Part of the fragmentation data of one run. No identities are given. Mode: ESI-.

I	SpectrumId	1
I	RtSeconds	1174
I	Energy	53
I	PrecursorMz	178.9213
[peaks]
57.435: 0.70
65.171: 0.79
66.467: 0.71
72.356: 0.80
74.709: 1.00
82.457: 0.85
90.183: 0.74
90.328: 0.80
98.423: 0.86
125.258: 0.90
144.640: 0.79
163.036: 0.84
169.117: 0.78
//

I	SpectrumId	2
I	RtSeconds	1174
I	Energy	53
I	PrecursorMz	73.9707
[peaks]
51.870: 0.82
54.939: 0.89
54.996: 0.78
59.201: 1.00
59.876: 0.94
61.013: 0.94
63.961: 0.92
63.969: 0.85
64.848: 0.94
65.524: 0.83
65.794: 0.86
65.935: 0.89
66.065: 0.82
66.507: 0.93
66.877: 0.89
66.930: 0.83
68.881: 0.95
69.038: 0.92
69.255: 0.85
69.379: 0.84
71.276: 0.84
71.536: 0.84
//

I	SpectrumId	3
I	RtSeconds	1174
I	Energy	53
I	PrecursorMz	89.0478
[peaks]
71.014: 1.00
72.993: 0.18
87.009: 0.76
//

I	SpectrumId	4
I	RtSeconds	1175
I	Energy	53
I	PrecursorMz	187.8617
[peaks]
53.022: 0.98
102.947: 0.99
168.991: 1.00
182.978: 0.98
//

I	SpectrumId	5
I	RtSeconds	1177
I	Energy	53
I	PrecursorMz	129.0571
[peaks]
84.944: 0.80
89.313: 0.79
91.757: 1.00
96.617: 0.94
//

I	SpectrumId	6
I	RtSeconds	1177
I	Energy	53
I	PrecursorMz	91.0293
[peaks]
74.094: 0.29
78.663: 0.24
91.029: 1.00
//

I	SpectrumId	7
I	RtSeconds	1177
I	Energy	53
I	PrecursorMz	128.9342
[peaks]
55.589: 0.38
58.527: 0.34
59.133: 0.36
62.572: 0.36
64.580: 0.35
77.498: 0.42
84.944: 1.00
89.585: 0.45
91.975: 0.44
//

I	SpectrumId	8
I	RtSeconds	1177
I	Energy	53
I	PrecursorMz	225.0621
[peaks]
54.172: 0.82
55.867: 0.84
68.454: 0.89
71.531: 0.88
76.717: 0.90
82.900: 0.77
83.003: 0.79
91.719: 0.90
160.380: 0.96
215.420: 1.00
//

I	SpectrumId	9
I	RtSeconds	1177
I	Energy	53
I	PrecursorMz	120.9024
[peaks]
51.853: 0.91
57.318: 0.84
62.812: 0.89
92.316: 1.00
92.712: 0.99
107.216: 1.00
//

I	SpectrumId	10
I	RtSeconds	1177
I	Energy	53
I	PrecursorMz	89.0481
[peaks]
71.014: 1.00
87.009: 0.73
//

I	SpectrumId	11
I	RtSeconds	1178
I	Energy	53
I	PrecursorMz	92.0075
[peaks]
50.011: 0.76
54.020: 1.00
//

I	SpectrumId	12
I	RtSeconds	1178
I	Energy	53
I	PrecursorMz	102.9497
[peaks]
57.034: 0.32
59.014: 1.00
73.030: 0.30
81.945: 0.18
//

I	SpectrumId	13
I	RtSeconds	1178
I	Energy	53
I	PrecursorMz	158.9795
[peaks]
50.906: 0.81
66.424: 0.84
76.228: 0.91
86.021: 0.88
100.424: 0.95
121.950: 1.00
//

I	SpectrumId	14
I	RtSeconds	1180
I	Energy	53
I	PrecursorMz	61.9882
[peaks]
61.988: 1.00
//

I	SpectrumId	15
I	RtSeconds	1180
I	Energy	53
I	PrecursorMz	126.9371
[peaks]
54.191: 0.29
55.110: 0.31
65.954: 0.32
68.344: 0.31
78.087: 0.32
78.118: 0.31
82.947: 1.00
90.162: 0.37
95.549: 0.32
104.406: 0.34
108.831: 0.35
111.224: 0.34
//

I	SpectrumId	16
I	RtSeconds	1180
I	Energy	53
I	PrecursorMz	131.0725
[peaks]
58.517: 0.31
84.748: 0.42
85.066: 1.00
87.192: 0.34
109.412: 0.39
//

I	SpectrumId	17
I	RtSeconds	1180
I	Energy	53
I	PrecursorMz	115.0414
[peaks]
50.563: 0.86
56.792: 0.95
58.324: 0.84
60.904: 0.84
79.564: 1.00
//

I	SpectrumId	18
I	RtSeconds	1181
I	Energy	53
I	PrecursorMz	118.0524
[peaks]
74.025: 1.00
94.724: 0.70
97.071: 0.73
//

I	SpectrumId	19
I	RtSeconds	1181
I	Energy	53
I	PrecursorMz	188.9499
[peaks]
51.490: 0.64
69.161: 0.68
78.415: 0.79
95.857: 0.74
104.930: 0.72
128.363: 0.65
144.961: 1.00
157.539: 0.79
//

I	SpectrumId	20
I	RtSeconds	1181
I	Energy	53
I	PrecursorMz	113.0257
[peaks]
50.420: 0.12
53.765: 0.16
68.996: 1.00
79.641: 0.16
83.262: 0.17
104.518: 0.18
//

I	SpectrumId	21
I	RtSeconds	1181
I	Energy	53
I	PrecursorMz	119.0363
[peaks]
52.092: 0.86
63.058: 0.76
70.641: 0.89
115.279: 1.00
//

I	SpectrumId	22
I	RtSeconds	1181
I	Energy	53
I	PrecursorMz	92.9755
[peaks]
54.420: 0.95
84.989: 1.00
//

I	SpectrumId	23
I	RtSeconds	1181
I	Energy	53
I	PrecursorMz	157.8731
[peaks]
57.975: 1.00
59.376: 0.20
72.009: 0.20
80.721: 0.23
91.974: 0.26
135.257: 0.25
//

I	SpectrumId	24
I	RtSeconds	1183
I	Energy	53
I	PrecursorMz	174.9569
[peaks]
60.048: 0.09
90.972: 0.43
118.968: 0.85
124.901: 0.09
146.962: 1.00
//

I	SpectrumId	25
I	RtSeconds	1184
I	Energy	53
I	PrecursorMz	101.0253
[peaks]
59.014: 1.00
60.550: 0.49
65.960: 0.51
73.030: 0.80
74.506: 0.54
//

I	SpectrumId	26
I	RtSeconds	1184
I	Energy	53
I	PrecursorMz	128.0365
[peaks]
59.797: 0.67
67.985: 0.84
72.065: 0.76
83.675: 0.85
102.507: 0.69
128.037: 1.00
//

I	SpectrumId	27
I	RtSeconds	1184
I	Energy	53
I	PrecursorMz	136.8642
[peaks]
50.061: 0.21
69.956: 0.20
93.036: 1.00
136.864: 0.41
//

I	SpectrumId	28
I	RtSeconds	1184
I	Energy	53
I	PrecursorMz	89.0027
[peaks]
71.014: 1.00
87.009: 0.68
//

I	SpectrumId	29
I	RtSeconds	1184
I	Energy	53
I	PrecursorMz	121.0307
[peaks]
61.250: 0.17
63.994: 0.14
121.031: 1.00
//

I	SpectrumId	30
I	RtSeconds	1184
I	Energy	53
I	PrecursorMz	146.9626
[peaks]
50.778: 0.05
61.988: 1.00
82.800: 0.04
89.025: 0.11
102.835: 0.04
102.950: 0.05
138.734: 0.04
//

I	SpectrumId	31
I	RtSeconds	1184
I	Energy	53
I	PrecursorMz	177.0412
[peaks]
51.683: 0.79
137.196: 0.91
164.518: 1.00
//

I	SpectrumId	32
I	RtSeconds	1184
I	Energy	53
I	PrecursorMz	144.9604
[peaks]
93.869: 1.00
100.815: 0.87
//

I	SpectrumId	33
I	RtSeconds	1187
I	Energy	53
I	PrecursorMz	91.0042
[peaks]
56.136: 1.00
60.194: 0.85
80.320: 0.90
//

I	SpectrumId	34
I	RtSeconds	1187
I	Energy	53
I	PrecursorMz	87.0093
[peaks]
50.584: 0.21
56.288: 0.20
64.554: 0.22
74.698: 0.25
87.010: 1.00
//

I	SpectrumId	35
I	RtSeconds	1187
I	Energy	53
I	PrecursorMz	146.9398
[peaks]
61.988: 1.00
89.025: 0.10
104.778: 0.05
118.968: 0.06
121.228: 0.04
//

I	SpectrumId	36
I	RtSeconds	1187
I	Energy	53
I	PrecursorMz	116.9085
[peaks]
75.109: 0.27
89.919: 0.32
99.927: 1.00
//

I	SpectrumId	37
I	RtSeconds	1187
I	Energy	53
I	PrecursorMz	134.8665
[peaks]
59.928: 0.10
84.001: 0.11
89.025: 0.11
89.064: 0.11
134.867: 1.00
//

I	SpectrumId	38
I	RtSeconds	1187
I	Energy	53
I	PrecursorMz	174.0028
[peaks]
55.481: 0.05
61.988: 1.00
64.811: 0.06
66.254: 0.05
69.214: 0.05
76.589: 0.06
79.063: 0.05
86.245: 0.05
89.333: 0.05
103.006: 0.05
112.194: 0.06
131.442: 0.06
143.381: 0.06
168.645: 0.06
//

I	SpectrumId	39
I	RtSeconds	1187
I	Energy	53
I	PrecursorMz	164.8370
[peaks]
57.781: 0.56
62.385: 0.64
71.783: 0.68
83.373: 0.61
118.850: 0.72
164.837: 1.00
//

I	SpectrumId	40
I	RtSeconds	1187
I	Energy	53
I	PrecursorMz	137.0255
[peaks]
75.010: 0.16
91.974: 0.28
93.035: 1.00
//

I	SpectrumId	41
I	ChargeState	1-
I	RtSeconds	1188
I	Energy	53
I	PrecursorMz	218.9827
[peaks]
51.856: 0.77
56.974: 0.77
80.560: 0.88
86.185: 0.80
86.728: 1.00
127.247: 0.92
176.054: 0.86
//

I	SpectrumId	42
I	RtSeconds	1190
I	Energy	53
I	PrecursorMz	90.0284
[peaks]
58.183: 0.05
63.447: 0.04
66.695: 0.05
80.699: 0.05
90.029: 1.00
//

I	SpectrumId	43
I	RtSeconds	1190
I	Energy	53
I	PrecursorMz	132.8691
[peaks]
51.107: 0.17
70.211: 0.18
70.923: 0.16
73.538: 0.19
92.373: 0.22
97.508: 0.19
106.212: 0.18
108.850: 0.19
132.870: 1.00
//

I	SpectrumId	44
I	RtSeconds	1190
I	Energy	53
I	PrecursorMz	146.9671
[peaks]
61.988: 1.00
89.025: 0.06
90.973: 0.06
118.968: 0.07
//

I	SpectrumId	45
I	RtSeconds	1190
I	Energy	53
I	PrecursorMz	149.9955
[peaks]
63.993: 0.56
89.013: 0.57
91.972: 0.81
106.006: 1.00
//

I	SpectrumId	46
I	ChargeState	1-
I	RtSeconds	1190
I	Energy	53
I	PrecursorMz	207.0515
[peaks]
52.740: 0.82
54.409: 0.81
54.478: 0.61
60.080: 0.78
62.919: 0.97
72.347: 0.93
73.254: 0.82
77.256: 0.89
81.319: 0.83
89.530: 1.00
132.367: 0.90
171.736: 0.89
//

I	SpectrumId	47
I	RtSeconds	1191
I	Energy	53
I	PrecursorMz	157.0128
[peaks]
89.025: 1.00
107.314: 0.24
//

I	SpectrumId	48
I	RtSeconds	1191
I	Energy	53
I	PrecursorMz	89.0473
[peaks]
71.014: 1.00
87.009: 0.66
//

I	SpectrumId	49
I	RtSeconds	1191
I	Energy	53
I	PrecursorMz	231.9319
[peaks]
53.700: 0.85
59.562: 0.96
66.330: 0.93
66.803: 0.86
154.834: 0.97
176.816: 1.00
211.471: 0.99
//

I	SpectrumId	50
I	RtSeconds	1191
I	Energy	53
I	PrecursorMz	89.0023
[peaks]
71.014: 1.00
87.009: 0.66
//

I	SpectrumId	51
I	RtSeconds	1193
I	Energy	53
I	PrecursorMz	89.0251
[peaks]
71.014: 0.03
87.009: 0.03
89.025: 1.00
//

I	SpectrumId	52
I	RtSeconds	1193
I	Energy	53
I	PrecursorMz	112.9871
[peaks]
54.478: 0.10
68.996: 1.00
96.043: 0.12
//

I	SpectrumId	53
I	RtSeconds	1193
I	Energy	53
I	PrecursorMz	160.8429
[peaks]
59.014: 0.58
67.054: 0.31
73.029: 0.49
91.974: 0.32
118.059: 0.31
160.844: 1.00
//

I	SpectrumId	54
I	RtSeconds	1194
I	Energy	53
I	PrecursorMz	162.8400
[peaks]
53.655: 0.20
59.177: 0.22
60.301: 0.22
73.202: 0.24
87.538: 0.22
100.650: 0.22
162.840: 1.00
//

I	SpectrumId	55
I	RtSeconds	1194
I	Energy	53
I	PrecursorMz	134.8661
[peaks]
78.029: 0.19
95.118: 0.15
99.896: 0.16
134.867: 1.00
//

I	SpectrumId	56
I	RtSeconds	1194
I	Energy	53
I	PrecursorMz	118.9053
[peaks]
51.203: 0.64
61.312: 0.70
70.569: 0.79
72.433: 0.73
75.504: 0.78
90.178: 0.96
91.976: 0.96
93.033: 0.88
94.309: 1.00
103.601: 0.94
//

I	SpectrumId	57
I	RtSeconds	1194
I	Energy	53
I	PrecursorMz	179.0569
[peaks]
52.806: 0.76
59.949: 0.66
71.689: 0.87
96.588: 0.77
106.221: 0.91
112.200: 0.83
150.955: 1.00
//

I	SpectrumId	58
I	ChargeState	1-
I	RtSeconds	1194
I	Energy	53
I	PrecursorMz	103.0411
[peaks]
59.014: 0.91
66.588: 0.72
71.526: 0.76
74.127: 0.75
87.952: 1.00
//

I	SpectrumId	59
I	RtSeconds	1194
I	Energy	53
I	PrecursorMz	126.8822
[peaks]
52.616: 0.25
58.449: 0.24
61.921: 0.25
72.378: 0.29
75.184: 0.26
82.947: 1.00
87.609: 0.31
88.155: 0.27
103.237: 0.27
115.797: 0.32
//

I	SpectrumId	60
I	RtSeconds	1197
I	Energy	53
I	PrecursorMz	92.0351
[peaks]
55.170: 0.11
56.942: 0.12
66.154: 0.13
74.715: 0.13
84.443: 0.11
92.035: 1.00
//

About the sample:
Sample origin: Rattus norvegicus
Acquired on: Thermo Q Exactive Orbitrap
Material: serum
Time: 3 weeks treatment
Treatment: vehicle (saline)
Health: control (group housed)
Run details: group: Control; chromatography: HILIC; SeQuant ZIC-HILIC (150 x 2.1mm,5um)
Data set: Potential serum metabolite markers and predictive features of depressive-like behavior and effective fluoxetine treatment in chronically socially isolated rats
